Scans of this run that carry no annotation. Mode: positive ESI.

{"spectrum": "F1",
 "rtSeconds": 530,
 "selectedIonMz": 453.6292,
 "peak_list": [[187.085, 7], [241.094, 7], [243.133, 15], [279.119, 13], [280.135, 8], [281.136, 19], [299.114, 19], [389.213, 14], [399.159, 8], [417.181, 50], [418.198, 16], [435.209, 100], [436.180, 27], [437.263, 19]]}

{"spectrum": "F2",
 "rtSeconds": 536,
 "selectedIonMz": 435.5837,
 "peak_list": [[187.082, 18], [261.135, 30], [277.082, 16], [279.076, 53], [280.118, 19], [281.176, 31], [303.095, 27], [307.138, 17], [389.198, 28], [399.219, 20], [402.184, 19], [416.229, 29], [417.178, 100], [418.205, 30]]}

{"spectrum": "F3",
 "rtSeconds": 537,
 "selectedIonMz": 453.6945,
 "peak_list": [[243.141, 10], [281.107, 9], [283.160, 8], [299.160, 8], [391.263, 9], [392.214, 7], [407.329, 12], [417.187, 53], [418.275, 16], [419.224, 25], [434.225, 13], [435.216, 100], [436.199, 33], [437.208, 49]]}

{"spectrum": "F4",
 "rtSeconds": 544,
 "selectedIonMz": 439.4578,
 "peak_list": [[229.115, 9], [281.095, 10], [283.133, 7], [285.120, 8], [297.102, 9], [299.106, 7], [393.256, 16], [403.227, 16], [404.311, 9], [405.201, 13], [420.175, 16], [421.225, 100], [422.250, 22], [423.227, 32]]}

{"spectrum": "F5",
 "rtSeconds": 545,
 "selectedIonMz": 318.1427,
 "peak_list": [[120.156, 3], [252.257, 3], [253.285, 3], [264.317, 3], [265.231, 8], [282.252, 69], [283.247, 8], [298.235, 3], [300.274, 100], [301.266, 17]]}

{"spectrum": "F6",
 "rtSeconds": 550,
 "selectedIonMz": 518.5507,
 "peak_list": [[184.052, 100], [185.004, 6], [407.342, 9], [500.294, 87], [501.289, 29], [502.294, 6]]}

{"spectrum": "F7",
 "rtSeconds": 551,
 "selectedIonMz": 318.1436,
 "peak_list": [[106.112, 5], [109.110, 6], [151.053, 5], [252.054, 5], [265.258, 8], [270.028, 9], [271.118, 5], [273.221, 6], [282.266, 51], [298.110, 7], [298.332, 5], [299.136, 13], [300.254, 100], [301.196, 10]]}

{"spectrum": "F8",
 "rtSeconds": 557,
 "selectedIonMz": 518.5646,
 "peak_list": [[184.028, 24], [405.280, 2], [500.298, 100], [501.307, 38], [502.231, 6]]}

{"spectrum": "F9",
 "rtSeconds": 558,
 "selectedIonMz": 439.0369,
 "peak_list": [[229.142, 20], [267.155, 8], [269.053, 15], [283.195, 11], [303.086, 7], [375.222, 9], [377.336, 8], [393.228, 29], [394.158, 8], [403.211, 28], [404.257, 13], [419.226, 18], [421.247, 100], [422.219, 37]]}

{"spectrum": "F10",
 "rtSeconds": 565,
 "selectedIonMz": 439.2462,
 "peak_list": [[229.134, 13], [281.121, 9], [303.073, 34], [351.128, 13], [367.171, 10], [391.216, 13], [393.216, 23], [401.189, 11], [403.239, 20], [404.272, 14], [419.172, 46], [420.251, 21], [421.229, 100], [422.210, 25]]}

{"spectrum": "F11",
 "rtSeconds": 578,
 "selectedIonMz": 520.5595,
 "peak_list": [[184.035, 100], [185.046, 5], [502.284, 72], [503.323, 26]]}

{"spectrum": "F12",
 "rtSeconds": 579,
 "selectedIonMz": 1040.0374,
 "peak_list": [[502.271, 51], [503.262, 11], [520.248, 100], [521.236, 21], [534.324, 10], [542.186, 4], [703.295, 8], [704.321, 5], [938.334, 2]]}

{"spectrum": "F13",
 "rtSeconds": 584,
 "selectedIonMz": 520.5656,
 "peak_list": [[184.057, 100], [185.049, 6], [407.315, 13], [408.287, 3], [431.193, 4], [502.292, 89], [503.285, 25], [504.295, 4]]}

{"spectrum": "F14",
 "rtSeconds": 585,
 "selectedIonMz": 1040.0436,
 "peak_list": [[502.276, 86], [520.311, 100], [521.269, 23], [542.333, 12], [623.446, 21], [693.991, 15], [948.906, 14], [979.033, 13], [994.463, 18], [998.038, 16], [1001.427, 19], [1003.154, 15], [1020.354, 16], [1021.275, 13]]}

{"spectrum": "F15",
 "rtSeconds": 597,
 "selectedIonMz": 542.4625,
 "peak_list": [[359.185, 4], [391.258, 4], [429.300, 4], [479.146, 4], [483.206, 100], [484.202, 25], [498.357, 4], [506.228, 4], [511.188, 4], [522.122, 4], [523.203, 13], [524.308, 13], [525.231, 11], [526.269, 10]]}

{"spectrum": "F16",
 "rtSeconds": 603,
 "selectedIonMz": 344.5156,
 "peak_list": [[102.122, 49], [120.104, 100], [121.147, 7], [240.251, 6], [257.053, 2], [282.298, 4], [299.084, 2], [300.299, 68], [301.280, 13], [315.304, 4], [325.241, 3]]}

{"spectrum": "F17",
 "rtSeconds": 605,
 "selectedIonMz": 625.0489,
 "peak_list": [[349.152, 47], [369.153, 56], [419.173, 43], [423.184, 100], [424.139, 26], [469.128, 33], [477.243, 48], [480.306, 26], [498.370, 16], [549.437, 17], [569.167, 42], [605.255, 27], [607.336, 28], [608.339, 19]]}

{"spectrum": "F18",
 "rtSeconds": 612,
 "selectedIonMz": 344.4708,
 "peak_list": [[120.105, 8], [184.230, 33], [185.154, 6], [186.182, 100], [187.154, 19], [202.223, 11], [203.213, 3], [240.297, 3], [269.161, 4], [300.333, 6], [313.271, 2], [325.159, 6], [342.397, 27]]}

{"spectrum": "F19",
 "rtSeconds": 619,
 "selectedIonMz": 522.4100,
 "peak_list": [[184.025, 100], [184.999, 7], [433.268, 4], [434.345, 5], [435.297, 2], [504.303, 77], [505.271, 14]]}

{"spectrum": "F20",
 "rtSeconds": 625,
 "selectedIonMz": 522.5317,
 "peak_list": [[184.030, 100], [185.063, 4], [315.092, 2], [409.067, 2], [433.300, 4], [434.266, 5], [449.282, 2], [503.373, 14], [504.271, 81], [505.301, 25], [506.301, 4]]}

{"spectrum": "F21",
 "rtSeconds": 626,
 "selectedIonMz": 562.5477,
 "peak_list": [[184.030, 100], [185.070, 8], [391.178, 12], [392.227, 5], [405.160, 8], [409.308, 5], [410.362, 5], [473.175, 5], [503.083, 4], [525.173, 7], [543.291, 22], [544.278, 6], [545.180, 8], [546.419, 7]]}

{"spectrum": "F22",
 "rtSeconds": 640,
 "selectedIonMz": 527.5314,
 "peak_list": [[229.175, 42], [254.203, 14], [271.238, 86], [300.267, 12], [318.216, 17], [368.318, 36], [369.356, 13], [393.349, 17], [395.229, 12], [491.465, 42], [492.450, 15], [509.430, 100], [510.428, 35], [511.349, 13]]}

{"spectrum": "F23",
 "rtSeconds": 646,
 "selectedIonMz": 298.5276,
 "peak_list": [[125.035, 11], [177.022, 14], [233.114, 19], [254.271, 20], [279.130, 100], [280.209, 19], [283.210, 26]]}

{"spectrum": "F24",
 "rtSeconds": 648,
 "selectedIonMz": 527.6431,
 "peak_list": [[154.083, 14], [171.098, 31], [183.058, 29], [229.185, 23], [271.241, 24], [295.125, 38], [368.358, 16], [393.279, 18], [415.113, 16], [492.444, 11], [508.271, 31], [509.378, 60], [510.399, 100], [511.382, 71]]}

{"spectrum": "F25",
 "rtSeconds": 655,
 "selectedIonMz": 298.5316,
 "peak_list": [[105.114, 10], [109.053, 13], [137.115, 5], [171.053, 28], [183.115, 54], [221.053, 13], [223.178, 19], [229.115, 18], [243.147, 29], [253.209, 29], [263.958, 6], [265.051, 6], [279.182, 100], [282.303, 24]]}

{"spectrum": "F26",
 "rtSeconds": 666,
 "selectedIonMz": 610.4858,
 "peak_list": [[480.346, 48], [481.348, 19], [482.330, 2], [498.367, 100], [499.323, 34], [500.380, 3]]}

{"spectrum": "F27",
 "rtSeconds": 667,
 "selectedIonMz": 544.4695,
 "peak_list": [[175.069, 12], [189.146, 6], [233.213, 5], [251.171, 11], [329.167, 5], [375.190, 6], [377.288, 100], [378.275, 31], [379.412, 7], [393.297, 28], [394.326, 5], [411.204, 6], [525.285, 11], [526.364, 9]]}

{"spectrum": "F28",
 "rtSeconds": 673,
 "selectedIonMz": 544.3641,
 "peak_list": [[175.074, 24], [269.144, 15], [283.266, 20], [377.298, 100], [378.351, 23], [393.282, 30], [411.278, 21], [463.265, 37], [483.267, 16], [484.237, 20], [508.375, 23], [525.313, 57], [526.236, 41], [527.273, 26]]}

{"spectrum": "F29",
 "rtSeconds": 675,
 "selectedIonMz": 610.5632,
 "peak_list": [[469.159, 5], [480.304, 47], [481.350, 15], [483.342, 5], [484.352, 4], [498.347, 100], [499.370, 25], [500.399, 4], [509.238, 3], [575.402, 5], [591.296, 12], [592.221, 7], [593.313, 11], [594.387, 6]]}

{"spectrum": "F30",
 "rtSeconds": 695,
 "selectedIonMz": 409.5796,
 "peak_list": [[185.105, 9], [213.133, 30], [251.143, 17], [263.149, 11], [265.160, 12], [267.145, 100], [268.177, 16], [295.163, 13], [307.156, 14], [309.167, 49], [310.197, 13], [321.158, 33], [322.155, 11], [391.258, 30]]}

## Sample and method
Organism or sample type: Fungi
Mass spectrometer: amaZon X
Preparation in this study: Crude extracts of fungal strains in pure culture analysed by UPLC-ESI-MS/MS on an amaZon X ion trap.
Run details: method: UPLC-ESI-MS/MS, amaZon X; setting: root endosphere isolate; material: crude extract of pure fungal culture
Dataset: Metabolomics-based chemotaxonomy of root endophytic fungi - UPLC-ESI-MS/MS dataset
